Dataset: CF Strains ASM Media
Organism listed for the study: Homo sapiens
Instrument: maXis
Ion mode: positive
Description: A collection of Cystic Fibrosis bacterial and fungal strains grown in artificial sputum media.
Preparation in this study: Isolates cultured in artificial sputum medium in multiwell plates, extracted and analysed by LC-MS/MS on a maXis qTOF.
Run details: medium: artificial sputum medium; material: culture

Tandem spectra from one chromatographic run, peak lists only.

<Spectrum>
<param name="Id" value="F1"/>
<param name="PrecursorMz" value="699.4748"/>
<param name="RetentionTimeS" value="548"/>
<mzs>184.0725 699.4664 133.0852 233.1732 312.0666 657.4921 127.1515 175.1311 261.2205 481.2459 534.9742 366.2280 602.5074 157.1038 186.1234 225.1533 236.0467 677.4537</mzs>
<intensities>1000 190 174 165 128 123 120 120 116 111 109 107 105 104 100 100 100 98</intensities>
</Spectrum>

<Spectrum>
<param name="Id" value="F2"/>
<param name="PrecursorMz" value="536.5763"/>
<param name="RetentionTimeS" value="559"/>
<mzs>536.5729 281.2969 282.2753 256.2614 504.5238 117.0884 102.0871 88.0749 525.5085 106.0966 202.1045 284.9083 242.8445 324.3313 523.3918 283.2649 397.9948 517.5191</mzs>
<intensities>1000 109 109 88 85 83 82 79 79 74 73 73 69 67 66 65 65 65</intensities>
</Spectrum>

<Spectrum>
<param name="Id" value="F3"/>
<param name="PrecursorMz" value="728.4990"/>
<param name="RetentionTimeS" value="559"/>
<mzs>184.0730 185.0768 339.2882 233.1717 117.0869 685.4285 291.2160 668.4991 587.4515 726.5492 221.1417 146.9784 633.1990 480.6968 116.0774 587.5553 589.5868 193.1405</mzs>
<intensities>1000 136 126 120 119 105 98 97 79 78 74 70 70 69 67 67 67 66</intensities>
</Spectrum>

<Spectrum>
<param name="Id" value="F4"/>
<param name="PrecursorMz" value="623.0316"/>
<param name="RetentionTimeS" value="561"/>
<mzs>623.0331 264.2664 620.3733 619.4782 180.9783 184.0753 352.2283 124.0859 221.0618 242.2809 604.6016 621.4388 193.1901 386.2568 575.6075 212.8551 399.2328 265.2693</mzs>
<intensities>1000 937 758 353 326 310 310 305 305 305 305 305 300 295 295 289 284 279</intensities>
</Spectrum>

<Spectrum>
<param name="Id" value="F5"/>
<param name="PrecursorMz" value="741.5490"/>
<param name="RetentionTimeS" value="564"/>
<mzs>603.5355 601.5148 184.0747 600.5074 604.5416 599.5099 185.0713 263.2359 556.5342 577.5119 697.4669 680.4941 306.3202 682.4855 135.1153 558.4879 99.0987 120.9790</mzs>
<intensities>1000 508 454 274 271 247 242 231 229 229 218 199 188 188 185 185 180 175</intensities>
</Spectrum>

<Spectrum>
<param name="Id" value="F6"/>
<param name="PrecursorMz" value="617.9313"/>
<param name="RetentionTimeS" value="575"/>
<mzs>615.5680 215.1263 550.9495 451.1291 426.4313 615.4505 233.1726 615.6452 188.1017 314.1807 125.1355 144.0696 157.1198 257.0926 87.0425 390.9515 256.2550 600.4649</mzs>
<intensities>1000 581 556 516 500 492 460 460 451 443 435 435 435 435 427 419 411 403</intensities>
</Spectrum>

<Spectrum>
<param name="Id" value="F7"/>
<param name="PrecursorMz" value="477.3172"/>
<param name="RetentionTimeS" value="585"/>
<mzs>475.3231 477.3217 405.3526 474.3571 140.1431 438.0519 256.2547 256.0034 153.0525 171.0708 417.2774 93.0706 307.1068 149.0945 391.3088 162.9967 198.0833 327.1905</mzs>
<intensities>1000 897 876 619 587 567 557 536 516 505 505 485 485 474 474 464 464 464</intensities>
</Spectrum>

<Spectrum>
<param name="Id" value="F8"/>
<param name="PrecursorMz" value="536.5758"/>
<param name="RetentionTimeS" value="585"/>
<mzs>536.5751 495.3030 284.2948 496.3009 285.3000 282.2793 534.5499 264.2710 468.0804 528.7577 81.0657 103.0192 378.1158 480.3522 336.8139 340.3509 421.2256 260.9538</mzs>
<intensities>1000 215 108 89 63 61 53 45 36 35 32 31 31 30 30 30 30 29</intensities>
</Spectrum>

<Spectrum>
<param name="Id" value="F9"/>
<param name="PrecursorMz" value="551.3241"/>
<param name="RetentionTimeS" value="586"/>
<mzs>551.3223 264.2678 508.5550 186.0949 509.5474 225.0906 125.0021 283.2597 453.9662 318.9551 283.1761 163.0145 258.2826 95.0893 327.2014 99.0393 265.2664 268.3044</mzs>
<intensities>1000 359 170 156 141 139 133 133 133 131 127 124 124 122 122 120 118 116</intensities>
</Spectrum>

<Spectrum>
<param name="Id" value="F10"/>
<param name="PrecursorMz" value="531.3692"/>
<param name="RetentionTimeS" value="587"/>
<mzs>361.1920 417.2563 362.1948 305.1310 473.3178 418.2589 249.0671 306.1308 416.2913 305.1661 495.3011 417.3221 362.0666 300.2137 305.0922 529.3903 363.1602 308.0237</mzs>
<intensities>1000 490 297 283 212 127 116 88 78 74 62 57 55 55 55 55 53 52</intensities>
</Spectrum>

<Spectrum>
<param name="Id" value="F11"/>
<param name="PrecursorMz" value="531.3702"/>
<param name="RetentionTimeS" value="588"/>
<mzs>361.1920 417.2530 305.1284 362.1904 418.2583 473.3149 474.3185 163.1439 285.0355 362.2935 107.0508 252.0053 420.2560 247.2410 306.1428 488.3974 286.3122 337.3576</mzs>
<intensities>1000 469 399 249 160 145 118 104 104 104 103 103 103 98 97 95 93 93</intensities>
</Spectrum>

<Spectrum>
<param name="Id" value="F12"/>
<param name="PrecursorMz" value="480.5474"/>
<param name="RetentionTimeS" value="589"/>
<mzs>480.5482 420.3079 254.2865 464.5132 99.1006 307.2462 227.2609 423.1573 259.2770 283.3198 177.1346 283.1760 255.2851 184.0747 243.2781 251.1382 260.1099 462.4676</mzs>
<intensities>1000 114 112 112 106 102 100 95 94 91 89 86 83 80 80 80 80 80</intensities>
</Spectrum>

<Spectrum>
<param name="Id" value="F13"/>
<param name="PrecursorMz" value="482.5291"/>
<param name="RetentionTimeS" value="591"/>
<mzs>480.5480 482.5286 286.3089 254.2847 465.5311 284.3345 327.2048 479.4332 242.2498 209.1532 213.1103 226.2461 325.3664 400.1665 338.3770 282.3136 149.0296 416.8835</mzs>
<intensities>1000 446 177 163 163 109 109 107 103 92 92 90 89 87 86 84 82 82</intensities>
</Spectrum>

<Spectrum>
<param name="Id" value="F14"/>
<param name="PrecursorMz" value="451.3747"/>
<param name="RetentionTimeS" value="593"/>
<mzs>451.3792 449.1935 175.0325 226.2552 242.7576 85.1005 125.0021 280.2035 193.0768 197.1696 329.6835 111.1158 237.1290 84.0804 301.1420 311.2944 168.1507 299.3121</mzs>
<intensities>1000 660 496 440 418 411 411 411 404 404 404 376 376 347 333 333 326 319</intensities>
</Spectrum>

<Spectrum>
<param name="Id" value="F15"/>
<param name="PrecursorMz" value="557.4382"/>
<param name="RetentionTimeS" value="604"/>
<mzs>557.4363 87.0406 306.2123 150.1011 272.2909 555.4186 417.3100 543.7500 145.0902 531.9347 271.2684 266.9932 363.0735 249.0887 137.1309 495.5668 263.1678 294.9639</mzs>
<intensities>1000 112 106 105 101 101 98 98 93 93 91 90 90 88 84 83 78 78</intensities>
</Spectrum>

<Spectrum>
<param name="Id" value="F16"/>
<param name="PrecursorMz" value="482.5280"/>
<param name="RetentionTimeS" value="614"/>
<mzs>480.5470 482.5289 254.2830 256.2672 464.5208 230.2464 480.4413 228.2560 283.3199 478.3503 239.2704 284.2958 224.2057 242.2882 269.2456 420.3285 135.1178 465.5142</mzs>
<intensities>1000 968 285 211 205 173 169 163 155 139 137 137 126 126 126 126 125 125</intensities>
</Spectrum>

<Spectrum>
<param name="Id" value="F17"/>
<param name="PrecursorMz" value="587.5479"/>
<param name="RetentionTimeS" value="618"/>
<mzs>587.5463 371.7837 175.0403 125.0821 565.8720 131.0315 277.1769 432.1144 152.0802 311.2908 90.9901 163.1490 418.9236 153.0918 371.2396 487.3393 584.3678 197.0802</mzs>
<intensities>1000 68 63 61 61 61 59 58 56 56 53 52 52 51 51 48 48 47</intensities>
</Spectrum>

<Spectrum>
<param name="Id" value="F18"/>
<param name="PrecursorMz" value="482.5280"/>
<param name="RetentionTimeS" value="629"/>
<mzs>480.5478 482.5297 326.3049 256.2630 254.2858 436.2981 240.2954 88.0729 465.5302 123.1201 258.2791 228.2293 336.3560 257.2678 408.4122 184.8902 245.1109 285.3008</mzs>
<intensities>1000 536 195 186 135 127 122 119 115 110 104 101 101 99 97 94 94 94</intensities>
</Spectrum>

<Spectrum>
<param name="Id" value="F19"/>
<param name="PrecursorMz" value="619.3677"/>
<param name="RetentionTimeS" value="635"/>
<mzs>619.3687 617.5076 540.0025 185.9513 195.0901 276.1488 291.9435 341.2063 558.0219 373.9526 574.3635 617.6017 264.2692 251.2676 515.3135 121.0971 140.0726 239.0860</mzs>
<intensities>1000 911 438 286 286 263 259 254 254 250 250 250 241 237 237 232 232 232</intensities>
</Spectrum>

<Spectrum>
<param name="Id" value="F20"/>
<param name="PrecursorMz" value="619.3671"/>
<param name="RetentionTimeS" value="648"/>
<mzs>619.3593 264.2648 181.0853 90.9788 174.1316 559.5093 539.9902 599.1063 96.9241 204.1271 616.6021 206.8856 89.0551 495.3633 599.3204 282.2822 515.3099 283.2296</mzs>
<intensities>1000 473 186 173 144 144 142 139 137 137 135 133 128 128 128 126 126 124</intensities>
</Spectrum>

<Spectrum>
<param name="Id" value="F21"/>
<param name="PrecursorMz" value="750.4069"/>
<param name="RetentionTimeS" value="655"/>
<mzs>709.3793 711.3759 712.3815 710.3840 606.5559 748.4805 185.0769 184.0702 87.0481 183.2183 167.1059 747.4874 267.2664 101.0755 115.0731 266.2599 311.2877 337.2632</mzs>
<intensities>1000 613 499 377 245 243 240 236 204 164 148 146 139 133 133 133 126 126</intensities>
</Spectrum>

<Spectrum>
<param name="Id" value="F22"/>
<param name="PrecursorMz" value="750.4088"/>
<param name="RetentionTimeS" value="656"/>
<mzs>709.3785 711.3813 710.3787 605.5531 712.3826 747.4723 89.1058 364.2755 115.0794 87.0407 157.1244 86.0937 215.1671 255.3076 713.3668 173.0866 204.1329 348.2925</mzs>
<intensities>1000 500 482 396 369 335 167 151 147 142 140 131 131 127 124 120 120 118</intensities>
</Spectrum>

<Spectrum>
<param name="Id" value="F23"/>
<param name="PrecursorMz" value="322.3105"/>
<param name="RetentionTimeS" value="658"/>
<mzs>322.3114 110.0625 97.0543 240.1261 282.3172 111.0655 138.0496 180.1450 193.0851 222.1847 166.1180 208.9666 160.0888 209.1706 222.1153 252.2896 287.1371 250.8235</mzs>
<intensities>1000 328 261 103 102 92 90 85 85 84 79 79 77 76 74 67 67 66</intensities>
</Spectrum>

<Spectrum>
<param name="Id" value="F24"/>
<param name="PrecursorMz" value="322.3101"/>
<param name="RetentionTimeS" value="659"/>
<mzs>322.3088 97.0542 158.0706 110.0610 194.1556 136.1109 152.1073 99.1363 236.2392 113.1238 282.3206 249.2269 180.1370 210.1839 288.9455 149.0218 222.2072 180.0677</mzs>
<intensities>1000 161 94 91 86 84 83 76 75 74 74 71 69 68 68 67 63 61</intensities>
</Spectrum>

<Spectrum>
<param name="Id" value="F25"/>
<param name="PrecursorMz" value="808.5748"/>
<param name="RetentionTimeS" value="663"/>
<mzs>184.0736 146.9784 643.5220 625.5210 200.1185 747.4896 806.5860 164.9926 656.4938 522.5827 526.3292 710.6111 808.5737 749.5234 265.2780 489.0352 163.1467 137.1310</mzs>
<intensities>1000 267 259 237 208 181 175 172 159 154 151 151 148 146 143 140 137 135</intensities>
</Spectrum>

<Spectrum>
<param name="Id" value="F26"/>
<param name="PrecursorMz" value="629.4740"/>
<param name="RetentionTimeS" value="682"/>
<mzs>629.4713 627.6385 109.1008 317.2463 208.0050 223.2097 194.1251 584.4641 627.3545 317.2038 300.9617 157.1197 363.1758 511.5578 133.1012 627.5938 627.5065 307.9680</mzs>
<intensities>1000 176 150 139 135 135 132 128 124 121 119 117 117 117 113 113 111 108</intensities>
</Spectrum>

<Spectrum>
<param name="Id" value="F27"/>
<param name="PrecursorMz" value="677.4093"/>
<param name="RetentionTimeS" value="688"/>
<mzs>677.4089 617.5753 441.9636 79.0524 382.3058 253.2599 210.1839 347.2953 615.5861 631.3946 86.0919 632.4039 675.4584 208.9149 219.2186 305.1595 674.4462 90.9770</mzs>
<intensities>1000 169 159 156 141 139 136 134 134 131 128 128 126 123 121 118 116 113</intensities>
</Spectrum>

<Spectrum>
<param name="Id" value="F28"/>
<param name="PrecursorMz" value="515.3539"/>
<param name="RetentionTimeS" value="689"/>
<mzs>515.3530 256.2630 159.1169 311.2944 276.1488 284.2693 373.3569 381.7967 470.3195 256.2962 437.4864 119.0495 305.3746 162.1958 513.5266 151.0695 239.1075 370.9908</mzs>
<intensities>1000 147 132 130 128 120 120 116 109 107 107 105 103 101 93 91 89 89</intensities>
</Spectrum>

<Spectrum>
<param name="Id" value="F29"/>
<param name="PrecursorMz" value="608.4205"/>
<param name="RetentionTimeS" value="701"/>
<mzs>608.4171 87.0444 284.2905 264.2719 240.2678 61.0464 282.3092 357.1439 424.4181 567.4672 565.2674 374.1949 197.1083 218.9155 493.2333 603.1371 149.0412 560.5982</mzs>
<intensities>1000 167 158 144 117 95 95 94 94 94 92 89 88 84 84 83 81 80</intensities>
</Spectrum>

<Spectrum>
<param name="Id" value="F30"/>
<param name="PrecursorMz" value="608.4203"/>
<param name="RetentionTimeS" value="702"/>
<mzs>608.4196 285.2977 304.1013 86.0642 226.9526 565.0077 172.9768 372.3631 83.0827 87.0425 369.2358 177.1613 330.3410 605.4360 606.2168 586.5811 230.1109 370.3482</mzs>
<intensities>1000 52 47 44 41 39 37 37 33 33 31 31 31 31 30 29 29 28</intensities>
</Spectrum>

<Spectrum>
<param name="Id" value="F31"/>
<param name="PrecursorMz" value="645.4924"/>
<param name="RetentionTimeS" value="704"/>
<mzs>608.4170 608.4938 609.4279 643.5032 628.6191 262.2275 58.9037 298.2853 258.8170 274.9977 135.0095 237.0805 605.2439 282.2786 242.2949 176.0679 643.3594 264.2668</mzs>
<intensities>1000 170 165 103 98 95 93 91 85 82 81 80 80 78 77 76 73 71</intensities>
</Spectrum>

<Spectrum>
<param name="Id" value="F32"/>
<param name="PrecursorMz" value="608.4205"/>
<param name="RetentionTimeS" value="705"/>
<mzs>608.4218 606.4258 589.3771 231.8966 525.3815 122.0375 570.4455 327.3350 282.2774 448.6882 601.2159 310.2856 310.3106 509.5555 605.5469 606.4865 135.0025 341.3644</mzs>
<intensities>1000 22 19 19 19 18 17 17 16 16 16 15 15 15 15 15 14 14</intensities>
</Spectrum>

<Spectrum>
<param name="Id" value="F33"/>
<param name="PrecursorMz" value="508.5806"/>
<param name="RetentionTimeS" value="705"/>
<mzs>508.5789 256.2647 448.3000 270.3169 492.5399 447.2895 256.3009 104.9695 286.3162 121.1016 100.0729 486.3183 469.3858 229.2375 284.8080 85.1062 228.2243 404.2336</mzs>
<intensities>1000 196 170 162 125 109 100 88 80 77 75 75 69 67 67 66 64 64</intensities>
</Spectrum>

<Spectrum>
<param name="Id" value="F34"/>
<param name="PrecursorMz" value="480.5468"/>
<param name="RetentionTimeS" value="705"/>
<mzs>480.5475 254.2872 256.2584 133.9881 270.3072 88.0731 284.2971 377.3551 185.8919 315.1577 130.9249 151.9628 325.3599 226.0463 162.0492 258.2842 232.7389 283.2602</mzs>
<intensities>1000 280 214 143 141 133 131 131 127 125 118 118 116 114 112 110 108 102</intensities>
</Spectrum>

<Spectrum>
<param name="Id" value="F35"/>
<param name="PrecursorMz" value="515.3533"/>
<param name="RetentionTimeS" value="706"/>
<mzs>515.3538 512.5132 283.2759 227.2464 257.2671 513.3406 469.3015 126.1316 380.3618 172.8620 413.9794 471.3253 256.2642 121.1126 221.1272 273.0594 293.0522 436.4358</mzs>
<intensities>1000 339 177 139 132 130 123 117 112 110 110 110 108 105 105 105 103 99</intensities>
</Spectrum>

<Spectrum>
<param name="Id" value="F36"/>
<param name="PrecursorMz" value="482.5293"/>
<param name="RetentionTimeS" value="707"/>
<mzs>480.5493 482.5283 242.2826 282.3394 227.2581 465.4225 268.2942 270.2775 139.0933 200.8630 286.3111 198.8649 228.2316 296.3326 478.0985 372.9962 436.4811 323.2332</mzs>
<intensities>1000 644 295 164 153 149 147 140 131 129 125 123 123 118 118 116 116 112</intensities>
</Spectrum>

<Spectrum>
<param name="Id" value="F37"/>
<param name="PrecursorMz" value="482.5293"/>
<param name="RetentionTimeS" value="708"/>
<mzs>480.5457 482.5253 226.2511 254.2888 464.5173 301.1551 219.0862 229.2373 255.2798 284.2937 256.2519 256.2997 184.8957 226.1598 284.3316 332.3275 198.2207 242.2924</mzs>
<intensities>1000 368 226 198 170 142 135 131 125 123 118 110 108 108 108 108 107 107</intensities>
</Spectrum>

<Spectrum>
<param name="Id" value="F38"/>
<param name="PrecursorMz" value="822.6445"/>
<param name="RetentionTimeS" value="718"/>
<mzs>822.6346 760.5073 294.9502 750.5815 205.1052 246.9661 248.9694 577.5022 767.5865 628.6000 696.5850 821.0366 319.2178 543.0966 761.5349 632.4584 760.9810 704.6457</mzs>
<intensities>1000 161 144 144 142 130 125 123 123 108 108 108 106 106 106 101 101 99</intensities>
</Spectrum>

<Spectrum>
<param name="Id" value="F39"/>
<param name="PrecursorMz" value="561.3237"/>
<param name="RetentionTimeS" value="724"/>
<mzs>561.3243 559.3810 559.5132 310.3132 284.3014 415.2217 310.7828 264.2429 140.0468 304.2643 324.2777 515.3870 241.1067 324.1882 515.3185 133.0050 558.3932 212.0469</mzs>
<intensities>1000 786 479 259 214 194 170 167 155 155 150 150 147 142 140 130 130 120</intensities>
</Spectrum>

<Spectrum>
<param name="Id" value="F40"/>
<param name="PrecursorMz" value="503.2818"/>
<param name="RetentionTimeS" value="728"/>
<mzs>503.2831 457.2764 399.2325 500.5210 414.3916 289.1820 305.0692 500.3266 184.0668 400.2448 457.9224 460.3203 437.1873 458.2790 222.9753 184.8902 501.3587 256.2995</mzs>
<intensities>1000 337 183 114 110 108 106 106 100 98 98 96 94 94 89 87 87 85</intensities>
</Spectrum>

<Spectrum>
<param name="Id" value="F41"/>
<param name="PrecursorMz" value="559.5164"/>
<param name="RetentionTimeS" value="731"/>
<mzs>559.5200 515.3240 208.9667 123.1202 556.5843 135.0070 458.2906 444.2986 235.1254 392.2339 457.2804 131.0908 200.1284 524.3383 556.5535 496.5634 243.2908 557.3588</mzs>
<intensities>1000 379 292 235 231 227 227 217 213 209 209 202 202 199 173 170 166 159</intensities>
</Spectrum>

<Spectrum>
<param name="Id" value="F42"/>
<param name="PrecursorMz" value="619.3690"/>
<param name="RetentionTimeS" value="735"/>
<mzs>619.3646 574.3650 573.3740 617.3976 617.5836 616.5825 458.6503 284.2914 324.2169 307.2571 406.3183 477.9770 617.1111 617.3087 363.2747 615.0537 256.2615 269.9346</mzs>
<intensities>1000 300 283 168 154 130 123 117 115 113 113 111 111 111 109 107 105 105</intensities>
</Spectrum>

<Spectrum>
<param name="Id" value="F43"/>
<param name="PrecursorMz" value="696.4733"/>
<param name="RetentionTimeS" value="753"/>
<mzs>560.5001 561.5052 319.2214 694.6251 562.5043 250.1125 311.2993 408.3278 368.3422 148.9344 200.1226 597.4803 158.9721 318.9516 694.5090 561.4031 87.0425 537.5058</mzs>
<intensities>1000 389 184 166 143 138 103 99 94 93 88 88 85 85 85 81 80 80</intensities>
</Spectrum>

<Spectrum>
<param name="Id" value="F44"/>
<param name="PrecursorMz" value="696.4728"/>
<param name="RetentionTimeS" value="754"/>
<mzs>560.4993 561.5062 694.6262 99.0829 561.5563 532.0634 694.4920 633.4841 565.6976 639.4928 575.5049 264.9090 135.0624 203.1288 295.3568 360.2084 562.5069 239.2552</mzs>
<intensities>1000 338 178 153 153 140 140 127 124 124 118 116 113 109 109 109 107 104</intensities>
</Spectrum>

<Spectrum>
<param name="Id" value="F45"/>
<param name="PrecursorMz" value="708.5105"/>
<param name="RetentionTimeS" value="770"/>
<mzs>663.4511 607.3894 551.3276 495.2652 664.4559 552.3325 439.1992 496.2631 608.3936 553.3378 665.4600 592.4952 706.6058 705.4616 472.4565 551.4539 633.0643 589.5314</mzs>
<intensities>1000 956 732 456 307 273 214 204 178 177 168 141 127 123 122 122 120 106</intensities>
</Spectrum>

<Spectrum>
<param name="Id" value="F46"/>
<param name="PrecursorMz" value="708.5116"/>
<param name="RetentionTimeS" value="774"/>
<mzs>607.3904 551.3286 663.4535 495.2657 608.3931 552.3306 664.4544 496.2726 665.4628 609.3978 439.2024 553.3358 497.2697 663.5398 708.5148</mzs>
<intensities>1000 778 706 575 520 498 359 198 145 126 82 68 59 49 41</intensities>
</Spectrum>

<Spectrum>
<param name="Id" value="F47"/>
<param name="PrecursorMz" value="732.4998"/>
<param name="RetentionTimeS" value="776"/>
<mzs>687.4404 688.4467 689.4469 686.4398 698.9444 184.0736 487.0160 663.4547 689.5273 667.5269 535.3570 690.4426 203.1257 689.5638 134.0895 674.6129 690.0807 592.5291</mzs>
<intensities>1000 648 187 112 98 93 93 92 85 82 81 81 79 79 78 75 75 73</intensities>
</Spectrum>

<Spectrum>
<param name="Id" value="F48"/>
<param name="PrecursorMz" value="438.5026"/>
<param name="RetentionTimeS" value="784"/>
<mzs>438.5016 195.1431 87.0407 214.2555 187.1053 271.2786 371.2096 212.2410 370.2221 311.1967 178.0966 242.0770 344.6851 436.9010 224.0215 151.0551 186.1928 213.8691</mzs>
<intensities>1000 117 95 87 85 85 82 76 75 70 67 63 62 62 57 56 56 54</intensities>
</Spectrum>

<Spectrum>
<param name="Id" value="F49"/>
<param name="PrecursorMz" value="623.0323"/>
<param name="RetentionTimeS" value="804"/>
<mzs>540.0010 623.0374 393.9717 395.9825 351.9539 455.9921 144.0004 477.9768 558.0134 456.9929 333.0052 261.9342 271.9276 475.9917 90.9769 349.9600 131.9593 221.0795</mzs>
<intensities>1000 678 379 357 346 292 282 245 245 242 235 227 227 227 224 224 220 220</intensities>
</Spectrum>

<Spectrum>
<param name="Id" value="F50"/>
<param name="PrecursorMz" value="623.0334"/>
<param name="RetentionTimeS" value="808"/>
<mzs>623.0295 540.0060 558.0140 477.9881 331.9549 541.0045 395.9705 291.9365 490.3762 96.0941 287.9391 352.0192 413.9785 455.9872 458.0197 422.3072 415.0267 311.1855</mzs>
<intensities>1000 539 436 384 322 245 240 215 196 193 191 191 185 180 180 177 174 172</intensities>
</Spectrum>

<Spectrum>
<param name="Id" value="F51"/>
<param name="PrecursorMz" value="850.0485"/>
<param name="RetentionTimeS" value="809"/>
<mzs>807.9972 809.0079 463.1004 653.1047 832.3526 538.7596 383.1647 203.0322 86.9497 808.0651 244.9676 295.0984 563.9583 158.9764 369.1703 150.9301 184.0718 215.9168</mzs>
<intensities>1000 284 251 241 241 237 221 217 187 184 177 177 177 171 171 167 167 164</intensities>
</Spectrum>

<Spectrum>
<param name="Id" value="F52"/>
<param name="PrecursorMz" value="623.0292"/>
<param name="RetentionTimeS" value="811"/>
<mzs>540.0037 623.0295 475.9954 331.9484 558.0130 477.9862 415.9710 478.9991 457.9815 84.9612 212.9217 350.0193 482.8211 204.0901 617.9006 481.4156 105.9839 209.9100</mzs>
<intensities>1000 829 537 354 354 345 241 210 200 186 183 183 178 173 173 169 166 164</intensities>
</Spectrum>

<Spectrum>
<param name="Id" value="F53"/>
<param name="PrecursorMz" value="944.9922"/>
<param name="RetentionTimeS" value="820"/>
<mzs>945.0052 380.4459 518.2015 696.0969 921.9813 367.8348 665.5029 192.9524 112.0753 941.9461 730.0561 634.0839 321.2346 426.9030 770.6347 787.5070 373.1186 441.2069</mzs>
<intensities>1000 422 354 340 320 272 272 248 243 233 228 218 214 214 209 204 199 199</intensities>
</Spectrum>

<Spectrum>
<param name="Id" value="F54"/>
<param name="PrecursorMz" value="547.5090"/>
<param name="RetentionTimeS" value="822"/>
<mzs>115.9582 133.9716 412.0072 407.0031 93.0169 384.4538 439.9761 454.9661 170.9694 509.4557 531.8336 131.0019 483.6514 436.7797 343.9136 527.9802 269.0042 369.9079</mzs>
<intensities>1000 350 168 164 161 159 159 155 150 150 144 137 137 132 130 130 126 126</intensities>
</Spectrum>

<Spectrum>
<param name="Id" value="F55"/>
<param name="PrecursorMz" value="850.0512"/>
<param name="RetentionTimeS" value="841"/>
<mzs>808.0069 850.0520 810.0060 809.0067 572.7535 168.0384 703.6485 404.8715 675.9896 695.9920 384.2073 584.6460 591.9650 742.8627 221.0840 682.5745 651.6530 468.1225</mzs>
<intensities>1000 239 212 133 128 126 126 122 122 113 108 108 108 108 104 104 102 100</intensities>
</Spectrum>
